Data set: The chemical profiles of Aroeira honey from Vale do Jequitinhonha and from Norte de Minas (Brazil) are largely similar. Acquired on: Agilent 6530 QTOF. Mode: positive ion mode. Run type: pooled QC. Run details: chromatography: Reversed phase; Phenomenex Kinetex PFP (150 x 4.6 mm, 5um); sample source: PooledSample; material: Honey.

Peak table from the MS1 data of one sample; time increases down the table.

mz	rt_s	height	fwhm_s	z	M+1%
687.719	155	1.9e3	6	2	59
186.075	155	1.6e3	4	-	-
1015.308	155	1.5e3	8	-	-
460.159	155	1.4e3	2	-	-
301.139	155	1.3e3	2	-	-
416.166	156	4.7e3	4	-	-
114.092	156	4.6e3	3	-	-
852.267	156	3.9e3	9	-	-
356.147	156	2.9e3	4	-	-
930.297	156	2.5e3	5	1	45
259.110	156	2.4e3	4	-	-
946.274	156	2.4e3	9	-	-
1181.362	156	1.6e3	7	2	89
1352.421	156	1.2e3	5	2	83
1262.389	156	1.1e3	5	2	129
1100.336	156	2.6e3	6	2	81
440.175	156	2.3e3	9	-	-
866.254	156	2.0e3	7	-	-
1027.300	156	1.8e3	8	2	95
517.159	156	1.7e3	3	-	-
1271.397	156	1.7e3	7	2	97
240.943	156	1.5e3	11	-	-
1198.859	156	1.4e3	6	2	79
102.056	156	1.2e3	5	-	-
1289.893	157	1.6e3	3	-	-
1013.316	157	4.8e3	8	1	37
235.165	157	2.0e3	3	-	-
1030.823	157	1.3e3	3	-	-
708.225	157	1.2e3	3	-	-
1288.387	158	3.0e3	4	2	83
602.228	158	2.7e3	2	-	-
1175.371	158	2.0e3	7	1	54
184.068	158	1.9e3	5	-	-
370.155	158	2.4e3	3	-	-
285.053	158	2.0e3	2	-	-
270.098	158	1.7e3	6	-	-
768.748	159	4.6e3	7	2	80
482.184	159	4.9e3	3	1	23
1117.331	159	4.0e3	6	2	92
516.663	159	2.9e3	10	2	78
1101.854	159	2.5e3	7	1	47
1361.425	159	1.6e3	7	2	123
1102.357	159	1.6e3	7	2	72
946.778	159	1.5e3	8	-	-
1369.916	159	1.5e3	4	-	-
703.194	160	5.0e3	4	1	42
1190.368	160	3.4e3	8	2	89
1063.266	160	2.6e3	5	1	45
849.773	160	2.0e3	5	2	94
439.054	160	1.9e3	5	-	-
871.249	160	1.9e3	4	-	-
598.187	160	1.3e3	3	-	-
865.247	160	4.8e3	8	2	73
280.095	160	3.6e3	3	-	-
288.110	160	3.3e3	3	-	-
111.050	160	2.7e3	5	-	-
508.164	160	2.4e3	13	-	-
337.109	160	2.4e3	5	-	-
597.192	160	1.9e3	3	-	-
124.076	160	1.8e3	4	-	-
305.134	160	1.7e3	6	-	-
526.146	160	1.5e3	8	-	-
688.220	160	1.4e3	4	-	-
358.150	160	1.4e3	5	-	-
221.019	160	1.4e3	3	-	-
549.145	160	1.2e3	4	-	-
288.141	160	1.1e3	7	-	-
288.107	161	3.6e3	5	-	-
324.128	161	3.3e3	3	-	-
613.163	161	2.8e3	5	2	58
142.086	161	2.2e3	4	-	-
218.102	161	2.1e3	3	-	-
901.211	161	2.1e3	7	-	-
434.118	161	1.8e3	8	-	-
282.107	161	1.8e3	3	-	-
172.096	161	1.7e3	5	-	-
540.228	161	1.7e3	7	-	-
414.152	161	1.6e3	3	-	-
291.115	161	1.6e3	5	-	-
306.116	161	1.5e3	4	-	-
351.126	161	1.4e3	5	-	-
558.087	161	1.4e3	5	-	-
205.052	161	1.3e3	4	-	-
298.113	161	1.1e3	3	-	-
416.165	161	4.7e3	3	-	-
247.040	161	3.7e3	18	-	-
396.185	161	3.3e3	4	-	-
468.170	161	3.1e3	3	-	-
205.081	161	3.0e3	4	-	-
522.214	161	2.5e3	4	-	-
316.113	161	2.3e3	4	-	-
367.165	161	2.3e3	4	-	-
183.051	161	2.2e3	6	-	-
511.125	161	2.2e3	8	-	-
382.135	161	2.0e3	5	-	-
286.128	161	2.0e3	3	-	-
398.155	161	2.0e3	2	-	-
428.117	161	1.9e3	5	-	-
615.182	161	1.9e3	7	-	-
287.125	161	1.8e3	5	-	-
